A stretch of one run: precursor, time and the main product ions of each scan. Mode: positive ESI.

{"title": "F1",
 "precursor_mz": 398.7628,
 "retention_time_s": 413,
 "x": [339.209, 338.210, 337.207, 331.215, 320.200, 319.195, 313.203, 262.264, 216.980, 184.075, 163.014, 133.976, 98.985, 86.097],
 "int": [10, 26, 100, 11, 14, 11, 17, 7, 17, 16, 28, 7, 6, 19]}

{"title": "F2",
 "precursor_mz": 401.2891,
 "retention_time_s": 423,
 "x": [399.311, 355.215, 339.218, 338.209, 337.204, 331.215, 321.207, 320.196, 319.190, 216.979, 184.075, 163.015, 151.982, 109.100],
 "int": [9, 14, 9, 31, 100, 18, 9, 10, 24, 11, 20, 9, 10, 14]}

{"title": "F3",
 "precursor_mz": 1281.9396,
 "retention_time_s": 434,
 "x": [1281.942, 761.599, 760.584, 759.577, 758.574, 538.387, 526.379, 525.377, 524.374, 506.363, 186.077, 185.077, 184.073, 104.107],
 "int": [14, 2, 7, 17, 41, 1, 3, 13, 47, 2, 1, 6, 100, 5]}

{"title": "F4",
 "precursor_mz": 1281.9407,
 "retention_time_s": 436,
 "x": [1281.942, 780.557, 760.586, 759.582, 758.575, 546.356, 538.392, 525.377, 524.374, 506.365, 185.077, 184.073, 104.107],
 "int": [8, 2, 4, 13, 31, 2, 2, 9, 37, 2, 6, 100, 8]}

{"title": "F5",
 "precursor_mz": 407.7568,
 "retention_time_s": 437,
 "x": [347.191, 335.167, 333.150, 264.265, 262.253, 189.007, 184.075, 176.987, 174.992, 163.015, 149.014, 140.986, 125.000, 86.099],
 "int": [8, 22, 10, 16, 21, 17, 100, 8, 11, 19, 9, 9, 32, 22]}

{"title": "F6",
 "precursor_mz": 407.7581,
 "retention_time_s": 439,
 "x": [335.167, 334.167, 333.151, 331.223, 262.253, 203.022, 191.002, 189.008, 184.074, 181.025, 174.992, 163.017, 124.998, 104.110],
 "int": [20, 11, 12, 11, 13, 12, 9, 20, 100, 10, 12, 29, 13, 10]}

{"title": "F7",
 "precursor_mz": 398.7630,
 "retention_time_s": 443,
 "x": [355.216, 339.215, 338.206, 337.206, 331.215, 320.202, 319.195, 313.210, 311.297, 216.978, 184.071, 181.021, 163.016, 125.002],
 "int": [17, 6, 21, 100, 21, 7, 27, 7, 15, 7, 21, 6, 10, 9]}

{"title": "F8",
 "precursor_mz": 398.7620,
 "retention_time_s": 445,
 "x": [355.211, 339.216, 338.211, 337.205, 331.216, 320.199, 319.195, 313.210, 311.293, 184.075, 181.025, 163.016, 125.000, 87.103],
 "int": [8, 14, 17, 100, 17, 6, 27, 9, 9, 20, 7, 18, 16, 5]}

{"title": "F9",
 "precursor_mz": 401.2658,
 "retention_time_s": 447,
 "x": [355.213, 339.221, 338.209, 337.204, 337.153, 331.217, 319.192, 313.200, 311.294, 216.980, 184.072, 165.003, 163.019, 125.000],
 "int": [13, 18, 60, 100, 9, 30, 23, 16, 9, 18, 24, 10, 17, 21]}

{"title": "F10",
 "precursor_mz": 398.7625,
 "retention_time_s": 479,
 "x": [355.216, 339.222, 338.210, 337.204, 331.216, 319.192, 314.201, 313.201, 258.050, 184.072, 184.041, 163.016, 125.002, 117.958],
 "int": [9, 14, 15, 100, 13, 23, 9, 15, 9, 53, 8, 27, 11, 9]}

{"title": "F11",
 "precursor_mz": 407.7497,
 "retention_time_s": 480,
 "x": [335.166, 334.164, 264.265, 262.250, 191.001, 189.008, 185.075, 185.007, 184.072, 181.024, 170.994, 169.014, 163.014, 124.998],
 "int": [13, 12, 16, 25, 12, 28, 15, 10, 100, 19, 11, 15, 27, 27]}

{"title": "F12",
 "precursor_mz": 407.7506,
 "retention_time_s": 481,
 "x": [334.171, 264.268, 262.253, 203.023, 201.000, 189.004, 185.074, 184.072, 181.027, 176.984, 174.991, 172.989, 163.016, 125.000],
 "int": [8, 13, 9, 8, 9, 29, 10, 100, 8, 11, 7, 7, 32, 22]}

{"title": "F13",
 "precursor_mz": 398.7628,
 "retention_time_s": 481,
 "x": [339.221, 338.210, 337.205, 331.222, 319.201, 313.212, 264.269, 216.978, 185.078, 184.072, 163.014, 124.998, 115.963, 86.094],
 "int": [18, 9, 100, 14, 24, 10, 11, 14, 9, 83, 16, 21, 10, 11]}

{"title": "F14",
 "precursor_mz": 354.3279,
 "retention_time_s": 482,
 "x": [265.270, 264.268, 264.213, 256.261, 185.074, 184.073, 135.116, 133.028, 125.000, 107.076, 97.101, 97.077, 86.097],
 "int": [10, 49, 3, 3, 6, 100, 4, 4, 15, 3, 3, 4, 6]}

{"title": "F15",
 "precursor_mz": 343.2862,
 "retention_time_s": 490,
 "x": [341.260, 265.271, 264.265, 236.239, 189.002, 185.078, 184.073, 124.999, 110.102, 86.099],
 "int": [5, 10, 57, 5, 6, 14, 100, 25, 5, 12]}

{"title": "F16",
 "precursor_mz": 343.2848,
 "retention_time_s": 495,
 "x": [296.243, 265.269, 264.265, 262.254, 256.262, 215.011, 185.071, 184.074, 125.002],
 "int": [5, 7, 50, 5, 9, 5, 9, 100, 24]}

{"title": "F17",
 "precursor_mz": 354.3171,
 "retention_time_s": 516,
 "x": [265.272, 264.272, 262.255, 236.236, 185.077, 184.073, 141.071, 125.000, 98.982, 86.095],
 "int": [14, 40, 11, 16, 9, 100, 5, 13, 5, 10]}

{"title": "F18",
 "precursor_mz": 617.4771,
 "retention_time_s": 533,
 "x": [617.481, 599.450, 540.008, 477.986, 339.253, 338.239, 337.232, 265.268, 264.263, 213.106, 199.094, 177.113, 147.103, 133.082],
 "int": [100, 5, 10, 10, 24, 5, 36, 5, 15, 6, 5, 7, 6, 6]}

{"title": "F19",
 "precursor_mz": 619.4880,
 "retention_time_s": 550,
 "x": [619.490, 617.474, 558.019, 541.015, 540.008, 477.991, 475.995, 457.984, 455.986, 415.971, 413.977, 393.971, 339.251, 331.955],
 "int": [31, 7, 30, 9, 100, 44, 26, 11, 18, 21, 12, 31, 34, 12]}

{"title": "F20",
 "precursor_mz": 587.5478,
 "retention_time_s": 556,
 "x": [587.545, 558.020, 475.995, 300.138, 299.132, 270.985, 229.115, 184.075, 177.114, 104.103],
 "int": [100, 11, 6, 4, 8, 4, 4, 4, 4, 6]}

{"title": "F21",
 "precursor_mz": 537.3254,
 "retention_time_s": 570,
 "x": [499.269, 422.234, 421.230, 383.180, 366.172, 365.167, 310.110, 309.102, 299.303, 284.291, 283.280, 282.275, 253.041, 147.117],
 "int": [11, 11, 14, 10, 29, 67, 14, 76, 12, 11, 17, 63, 100, 15]}

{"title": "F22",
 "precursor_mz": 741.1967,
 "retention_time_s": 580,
 "x": [601.509, 600.506, 599.504, 415.037, 360.028, 359.027, 313.276, 300.065, 299.062, 281.049, 239.096, 225.040, 184.072, 167.054],
 "int": [12, 16, 31, 18, 11, 30, 11, 20, 61, 15, 22, 18, 100, 27]}

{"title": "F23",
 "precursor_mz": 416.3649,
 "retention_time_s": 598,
 "x": [416.359, 205.119, 192.110, 191.108, 178.119, 177.087, 163.083, 152.075, 151.074, 151.030, 150.067, 149.100, 123.081, 122.071],
 "int": [21, 10, 5, 33, 3, 3, 3, 9, 100, 4, 33, 4, 9, 6]}

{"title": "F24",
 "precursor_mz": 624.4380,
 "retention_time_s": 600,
 "x": [622.029, 558.016, 541.009, 540.006, 477.990, 475.994, 455.989, 415.973, 413.979, 393.971, 351.958, 331.953, 289.942, 269.938],
 "int": [100, 5, 2, 13, 6, 3, 3, 2, 3, 4, 1, 2, 2, 1]}

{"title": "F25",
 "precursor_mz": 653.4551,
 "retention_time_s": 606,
 "x": [653.450, 632.644, 581.504, 297.283, 282.279, 265.274, 264.268, 252.269],
 "int": [8, 7, 6, 6, 22, 29, 100, 9]}

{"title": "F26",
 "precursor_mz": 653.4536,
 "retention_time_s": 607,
 "x": [653.449, 368.392, 359.213, 283.282, 282.281, 265.264, 264.267, 253.264, 252.222, 195.092, 191.131],
 "int": [6, 5, 5, 6, 10, 12, 100, 9, 4, 4, 6]}

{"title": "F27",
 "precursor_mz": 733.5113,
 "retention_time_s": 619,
 "x": [733.511, 730.520, 447.286, 297.283, 184.073, 101.065],
 "int": [21, 5, 5, 5, 100, 4]}

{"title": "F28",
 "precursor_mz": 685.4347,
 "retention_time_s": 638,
 "x": [685.436, 497.268],
 "int": [100, 2]}

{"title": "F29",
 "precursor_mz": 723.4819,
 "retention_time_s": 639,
 "x": [686.437, 685.434, 664.466, 663.458, 609.391, 608.388, 607.388, 552.331, 551.327, 496.268, 495.260, 495.211, 440.204, 439.207],
 "int": [20, 100, 6, 21, 5, 12, 24, 21, 41, 9, 42, 6, 5, 8]}

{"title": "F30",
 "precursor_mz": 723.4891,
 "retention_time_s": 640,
 "x": [686.438, 685.437, 685.334, 664.461, 663.457, 608.398, 607.390, 553.339, 552.334, 551.329, 551.264, 496.273, 495.267, 439.199],
 "int": [24, 100, 4, 8, 21, 13, 35, 4, 21, 52, 3, 15, 51, 7]}

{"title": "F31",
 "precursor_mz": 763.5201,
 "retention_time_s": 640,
 "x": [495.269, 185.077, 184.073, 159.122, 101.071, 98.071],
 "int": [5, 14, 100, 6, 61, 13]}

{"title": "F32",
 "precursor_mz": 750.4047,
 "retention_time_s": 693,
 "x": [712.388, 711.386, 710.381, 710.278, 709.381, 709.276, 693.358, 184.077],
 "int": [22, 49, 45, 3, 100, 6, 6, 3]}

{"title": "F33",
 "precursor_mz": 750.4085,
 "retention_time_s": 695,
 "x": [712.381, 711.383, 711.308, 710.385, 709.380, 695.343, 693.364, 184.078],
 "int": [15, 51, 7, 49, 100, 6, 6, 5]}

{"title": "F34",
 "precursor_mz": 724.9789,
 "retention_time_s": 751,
 "x": [713.958, 711.957, 704.960, 703.959, 702.963, 701.963, 701.875, 685.955, 683.950, 681.960, 663.945, 637.942, 602.018, 582.012],
 "int": [7, 18, 4, 39, 14, 100, 7, 6, 25, 15, 5, 5, 8, 12]}

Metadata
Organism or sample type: Homo sapiens
Acquired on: maXis
Run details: material: plasma
Project: S aureus infection biomarkers
MassIVE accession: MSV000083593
